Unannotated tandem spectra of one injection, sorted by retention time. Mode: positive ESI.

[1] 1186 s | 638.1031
x = [131.072, 133.086, 144.074, 166.089, 175.094, 177.110, 188.102, 199.129, 210.117, 221.138, 232.129, 254.142, 283.174, 309.186, 333.190, 337.103, 365.137, 377.209, 419.229, 421.242, 499.358, 613.338];
RelativeIntensity = [15, 100, 21, 34, 33, 83, 28, 15, 41, 30, 35, 19, 27, 18, 21, 35, 14, 32, 17, 22, 14, 15];

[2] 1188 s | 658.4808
x = [115.112, 117.090, 173.153, 174.157, 175.131, 231.193, 232.203, 233.176, 234.181, 290.241, 311.124, 311.215, 337.100, 365.130, 411.353, 429.271, 445.305, 543.382, 641.730, 656.078, 656.411, 656.745];
RelativeIntensity = [37, 26, 100, 19, 36, 10, 15, 36, 12, 10, 10, 13, 16, 10, 10, 23, 11, 10, 14, 70, 92, 36];

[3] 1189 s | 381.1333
x = [106.073, 126.091, 150.086, 165.080, 178.084, 178.125, 180.102, 191.065, 206.079, 225.134, 225.162, 234.116, 236.132, 263.145, 279.170, 291.170, 292.175, 293.195, 322.208, 336.227, 337.232, 381.130];
RelativeIntensity = [7, 15, 8, 15, 9, 11, 11, 9, 15, 7, 13, 27, 11, 10, 23, 46, 20, 10, 20, 75, 21, 100];

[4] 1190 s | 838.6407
x = [115.114, 117.094, 133.085, 173.154, 174.153, 175.133, 177.115, 185.132, 214.154, 231.191, 233.173, 234.179, 249.202, 289.232, 291.223, 347.275, 662.605, 778.589, 781.549, 834.586, 836.615, 838.643];
RelativeIntensity = [19, 6, 13, 100, 11, 12, 6, 6, 14, 19, 15, 7, 9, 10, 8, 8, 8, 7, 6, 6, 23, 8];

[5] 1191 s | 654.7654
x = [111.118, 117.090, 133.086, 144.077, 146.095, 166.092, 173.155, 177.113, 188.103, 210.119, 265.161, 283.172, 289.163, 333.186, 337.104, 338.107, 339.112, 377.216, 421.242, 487.325, 507.277, 636.590];
RelativeIntensity = [12, 16, 36, 27, 9, 37, 31, 47, 25, 24, 12, 24, 16, 12, 100, 43, 10, 24, 16, 9, 9, 11];

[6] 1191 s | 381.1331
x = [105.035, 109.100, 112.073, 123.082, 123.117, 126.084, 175.110, 178.082, 206.116, 234.115, 235.126, 249.184, 261.157, 279.168, 291.172, 292.170, 306.211, 319.233, 321.241, 336.231, 337.231, 381.129];
RelativeIntensity = [8, 10, 7, 10, 8, 9, 9, 11, 21, 66, 9, 8, 11, 17, 62, 14, 8, 7, 8, 79, 22, 100];

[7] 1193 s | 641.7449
x = [123.041, 133.085, 144.075, 155.103, 166.092, 177.111, 188.106, 210.115, 221.142, 232.133, 265.164, 287.150, 289.164, 295.159, 314.246, 333.190, 337.102, 377.218, 421.234, 463.254, 551.300, 613.331];
RelativeIntensity = [31, 100, 17, 18, 23, 42, 40, 36, 46, 52, 18, 18, 20, 19, 18, 36, 26, 16, 18, 19, 19, 29];

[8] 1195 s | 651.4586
x = [124.086, 133.086, 144.080, 166.089, 175.094, 177.114, 210.118, 221.137, 232.133, 254.143, 283.177, 333.191, 336.257, 337.105, 338.106, 349.190, 377.213, 413.296, 421.249, 585.414, 613.334, 649.441];
RelativeIntensity = [3, 10, 13, 4, 4, 8, 4, 5, 4, 3, 7, 5, 3, 100, 18, 3, 5, 4, 6, 8, 3, 4];

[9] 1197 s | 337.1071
x = [107.087, 123.079, 125.021, 149.153, 154.970, 181.162, 194.078, 195.097, 206.127, 207.106, 213.069, 232.049, 237.138, 239.125, 289.190, 293.104, 293.157, 294.163, 294.243, 335.147, 335.237, 337.105];
RelativeIntensity = [14, 6, 5, 5, 7, 5, 5, 5, 7, 6, 5, 6, 6, 5, 7, 8, 5, 9, 7, 6, 5, 100];

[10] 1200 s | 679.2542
x = [119.082, 133.084, 144.082, 147.002, 177.113, 260.130, 337.107, 338.105, 347.176, 365.135, 366.139, 419.220, 433.333, 562.264, 607.386, 642.091, 656.425, 656.738, 676.444, 677.407, 677.496, 677.661];
RelativeIntensity = [5, 7, 4, 3, 10, 3, 38, 11, 4, 100, 24, 3, 4, 3, 3, 3, 11, 7, 3, 6, 7, 3];

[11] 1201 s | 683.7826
x = [115.112, 131.070, 133.086, 144.079, 173.152, 177.111, 210.115, 221.141, 283.175, 287.150, 333.191, 336.250, 337.108, 338.110, 365.130, 366.139, 367.142, 377.217, 615.416, 639.342, 657.367, 681.268];
RelativeIntensity = [21, 23, 100, 33, 33, 61, 35, 23, 69, 21, 30, 22, 30, 48, 76, 41, 36, 55, 30, 23, 24, 40];

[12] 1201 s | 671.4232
x = [133.085, 144.077, 166.090, 175.099, 177.112, 188.105, 197.108, 210.114, 232.131, 283.176, 298.165, 337.107, 377.210, 419.740, 421.241, 455.330, 463.253, 471.246, 582.837, 615.431, 669.465, 671.422];
RelativeIntensity = [15, 14, 21, 6, 15, 15, 8, 11, 9, 9, 6, 10, 14, 7, 15, 8, 7, 6, 8, 11, 18, 100];

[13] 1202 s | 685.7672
x = [117.092, 133.085, 144.081, 166.092, 175.093, 177.112, 188.105, 199.100, 205.106, 210.120, 216.931, 232.132, 283.172, 333.185, 358.284, 371.245, 377.223, 421.238, 469.385, 615.416, 683.371, 685.761];
RelativeIntensity = [5, 15, 7, 10, 4, 19, 6, 4, 4, 5, 4, 4, 6, 5, 4, 4, 4, 6, 4, 4, 4, 100];

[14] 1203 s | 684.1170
x = [117.091, 133.086, 144.078, 146.096, 166.088, 175.093, 177.115, 188.103, 221.140, 226.947, 254.141, 283.173, 333.181, 339.114, 365.141, 366.137, 377.210, 421.246, 525.292, 569.308, 657.369, 681.280];
RelativeIntensity = [34, 75, 51, 23, 49, 40, 100, 28, 23, 22, 26, 30, 24, 24, 44, 42, 59, 29, 27, 21, 25, 24];

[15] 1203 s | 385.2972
x = [95.089, 109.106, 120.984, 131.007, 138.097, 139.095, 144.017, 165.055, 179.104, 181.105, 189.159, 220.151, 221.075, 235.107, 237.106, 251.036, 256.147, 277.071, 295.185, 352.359, 383.286, 385.296];
RelativeIntensity = [7, 8, 5, 5, 5, 7, 5, 5, 5, 8, 5, 6, 6, 4, 6, 5, 5, 6, 5, 6, 8, 100];

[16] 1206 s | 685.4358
x = [133.086, 144.072, 166.089, 177.110, 188.102, 210.118, 216.924, 221.142, 226.952, 232.125, 239.150, 254.141, 283.183, 333.188, 358.269, 377.215, 421.245, 615.417, 657.363, 682.419, 683.453, 685.431];
RelativeIntensity = [15, 6, 5, 8, 7, 7, 4, 4, 6, 4, 3, 5, 3, 6, 4, 7, 4, 5, 3, 3, 4, 100];

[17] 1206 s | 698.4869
x = [115.111, 133.088, 144.083, 166.089, 173.155, 175.091, 177.111, 181.080, 188.102, 221.135, 226.951, 232.133, 333.188, 365.132, 375.197, 421.246, 485.352, 585.420, 656.750, 695.481, 696.963, 698.488];
RelativeIntensity = [3, 4, 4, 5, 6, 3, 6, 3, 5, 6, 5, 5, 4, 3, 5, 3, 3, 4, 4, 3, 4, 100];

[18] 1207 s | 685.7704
x = [115.111, 133.087, 144.078, 166.090, 177.113, 188.103, 210.115, 216.924, 226.952, 232.128, 254.141, 265.141, 283.186, 292.227, 358.275, 371.236, 402.300, 421.245, 441.322, 471.325, 615.422, 685.763];
RelativeIntensity = [4, 4, 9, 8, 3, 9, 5, 6, 4, 4, 7, 3, 3, 5, 4, 3, 3, 9, 3, 3, 5, 100];

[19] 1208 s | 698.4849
x = [133.087, 144.074, 166.087, 173.155, 177.113, 185.133, 188.106, 210.116, 214.154, 221.140, 226.953, 231.196, 251.033, 254.143, 283.176, 289.166, 333.188, 362.926, 421.238, 463.254, 695.482, 698.485];
RelativeIntensity = [4, 4, 2, 12, 9, 2, 4, 4, 3, 2, 5, 3, 5, 3, 3, 2, 4, 3, 3, 2, 3, 100];

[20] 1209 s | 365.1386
x = [105.041, 158.962, 191.111, 193.079, 195.055, 195.099, 205.078, 222.124, 226.952, 237.114, 239.011, 239.150, 253.026, 310.215, 321.180, 363.245, 365.137];
RelativeIntensity = [3, 12, 5, 4, 4, 4, 4, 4, 8, 4, 3, 4, 4, 4, 3, 4, 100];

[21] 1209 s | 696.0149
x = [115.113, 117.092, 133.087, 158.962, 166.091, 173.153, 177.109, 214.155, 218.919, 221.137, 226.949, 231.196, 283.172, 352.894, 354.896, 441.323, 443.296, 503.359, 670.750, 671.090, 671.418, 693.468];
RelativeIntensity = [15, 18, 46, 18, 26, 74, 29, 22, 43, 30, 100, 21, 19, 29, 15, 15, 19, 15, 27, 49, 21, 17];

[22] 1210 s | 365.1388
x = [105.034, 158.964, 178.091, 179.071, 193.081, 204.034, 206.123, 226.951, 237.109, 243.092, 243.213, 247.012, 275.201, 299.157, 305.066, 305.250, 320.159, 324.371];
RelativeIntensity = [27, 100, 28, 20, 22, 19, 19, 60, 23, 20, 21, 19, 19, 21, 27, 19, 25, 21];

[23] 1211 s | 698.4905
x = [115.112, 133.082, 144.076, 173.151, 175.093, 177.113, 188.107, 210.113, 214.157, 226.953, 231.199, 254.143, 263.154, 333.187, 362.929, 368.886, 377.220, 421.238, 427.315, 429.285, 696.985, 698.485];
RelativeIntensity = [2, 1, 1, 2, 1, 2, 2, 1, 1, 3, 2, 1, 1, 1, 1, 1, 1, 2, 1, 1, 1, 100];

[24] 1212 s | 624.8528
x = [158.963, 177.115, 204.973, 216.922, 218.922, 226.950, 227.956, 312.959, 338.109, 373.964, 377.221, 415.967, 455.991, 475.996, 477.997, 540.004, 558.013, 559.008, 560.009, 622.027, 622.396, 623.032];
RelativeIntensity = [7, 3, 2, 14, 4, 28, 3, 2, 2, 2, 2, 2, 2, 3, 2, 11, 4, 2, 1, 100, 2, 14];

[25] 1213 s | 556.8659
x = [158.963, 167.056, 176.991, 216.923, 217.010, 217.080, 218.923, 226.952, 227.953, 243.164, 261.116, 264.919, 277.186, 282.970, 292.082, 293.139, 350.996, 374.105, 471.416, 553.871, 554.371, 554.873];
RelativeIntensity = [55, 6, 5, 92, 6, 6, 11, 100, 7, 8, 5, 6, 5, 6, 7, 5, 10, 6, 5, 10, 38, 51];

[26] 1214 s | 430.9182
x = [95.085, 119.088, 121.102, 125.060, 145.104, 147.121, 158.963, 159.117, 160.126, 164.112, 175.111, 182.139, 183.112, 226.950, 271.201, 383.370, 393.345, 411.361, 412.356, 429.290, 429.327, 429.374];
RelativeIntensity = [7, 6, 8, 6, 13, 8, 96, 12, 7, 7, 14, 7, 8, 63, 8, 8, 10, 23, 13, 7, 10, 100];

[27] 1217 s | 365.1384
x = [105.031, 123.044, 158.964, 164.996, 205.157, 205.994, 226.955, 227.129, 236.239, 239.151, 243.098, 244.094, 276.155, 306.259, 321.017, 365.134];
RelativeIntensity = [6, 5, 25, 6, 7, 5, 8, 6, 4, 7, 7, 4, 6, 4, 6, 100];

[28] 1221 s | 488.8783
x = [148.984, 158.963, 161.018, 162.057, 208.145, 216.922, 218.919, 224.982, 226.950, 271.200, 312.985, 355.147, 363.169, 364.969, 373.119, 429.254, 444.356, 446.334, 486.368, 486.440, 487.106, 487.359];
RelativeIntensity = [7, 63, 9, 7, 9, 68, 12, 6, 100, 8, 6, 6, 7, 6, 7, 6, 16, 6, 6, 9, 6, 30];

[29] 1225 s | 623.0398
x = [125.993, 289.945, 290.926, 291.936, 309.949, 331.953, 351.960, 352.944, 353.958, 391.980, 393.971, 413.980, 415.973, 455.992, 475.998, 477.991, 496.001, 540.008, 541.011, 558.016, 559.015, 623.033];
RelativeIntensity = [7, 8, 5, 5, 5, 14, 9, 6, 8, 7, 13, 10, 11, 13, 15, 30, 4, 75, 14, 35, 5, 100];

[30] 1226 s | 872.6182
x = [103.126, 164.899, 173.155, 185.133, 216.925, 226.952, 231.194, 342.870, 370.269, 512.977, 533.710, 545.365, 559.514, 560.514, 587.554, 666.976, 693.651, 782.937, 870.118, 870.157, 870.606, 872.615];
RelativeIntensity = [9, 7, 24, 8, 8, 16, 11, 7, 7, 8, 7, 9, 20, 13, 8, 8, 8, 8, 10, 13, 11, 100];

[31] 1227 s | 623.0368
x = [247.930, 267.945, 269.943, 287.944, 309.955, 311.944, 331.959, 333.949, 351.955, 393.973, 395.967, 413.976, 415.971, 455.985, 457.990, 475.993, 477.990, 478.997, 540.005, 541.009, 558.017, 623.031];
RelativeIntensity = [4, 4, 4, 5, 6, 5, 13, 5, 7, 16, 6, 20, 13, 18, 10, 14, 41, 7, 88, 15, 34, 100];

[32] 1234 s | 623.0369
x = [269.939, 287.948, 289.943, 290.928, 329.957, 331.954, 333.950, 351.960, 353.956, 393.970, 411.987, 413.978, 415.970, 455.990, 457.979, 475.994, 477.989, 478.991, 540.005, 541.007, 558.018, 623.033];
RelativeIntensity = [4, 4, 9, 4, 4, 11, 4, 7, 4, 23, 4, 10, 13, 16, 6, 23, 34, 4, 82, 10, 26, 100];

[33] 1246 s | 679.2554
x = [163.069, 171.076, 230.906, 244.927, 312.075, 337.105, 338.110, 365.135, 366.136, 406.037, 416.791, 454.978, 502.724, 508.707, 526.817, 531.682, 533.014, 547.722, 552.923, 558.700, 566.740, 591.735];
RelativeIntensity = [6, 6, 7, 6, 8, 70, 15, 100, 30, 7, 7, 6, 6, 6, 6, 6, 6, 7, 7, 9, 6, 9];

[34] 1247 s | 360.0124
x = [105.035, 118.981, 119.093, 135.907, 138.124, 149.058, 154.978, 163.041, 163.076, 163.112, 164.078, 173.983, 187.022, 194.033, 235.909, 265.878, 273.895, 293.981, 301.705, 321.057, 329.997, 344.016];
RelativeIntensity = [49, 5, 5, 5, 6, 10, 7, 6, 100, 6, 10, 7, 5, 6, 7, 6, 5, 5, 8, 6, 8, 5];

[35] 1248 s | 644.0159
x = [171.985, 176.935, 241.147, 244.961, 344.864, 366.958, 384.939, 455.205, 464.745, 474.675, 482.571, 520.891, 532.596, 534.696, 549.721, 565.731, 568.271, 601.089, 602.022, 622.023, 641.321, 644.010];
RelativeIntensity = [8, 6, 8, 7, 8, 6, 7, 6, 7, 9, 6, 6, 8, 6, 7, 7, 7, 8, 15, 15, 8, 100];

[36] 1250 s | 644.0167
x = [139.014, 300.863, 315.138, 325.384, 391.408, 398.142, 425.934, 441.775, 462.749, 464.893, 479.778, 521.941, 527.787, 540.733, 555.263, 564.707, 578.912, 580.791, 602.021, 603.034, 622.026, 644.013];
RelativeIntensity = [6, 8, 7, 8, 8, 7, 6, 6, 6, 7, 9, 6, 8, 7, 7, 9, 7, 6, 29, 10, 9, 100];

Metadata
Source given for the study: Colostethus panamansis
MS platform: maXis
Medium: R2A broth
Extract: ethyl acetate
Setting: dorsal skin
Title: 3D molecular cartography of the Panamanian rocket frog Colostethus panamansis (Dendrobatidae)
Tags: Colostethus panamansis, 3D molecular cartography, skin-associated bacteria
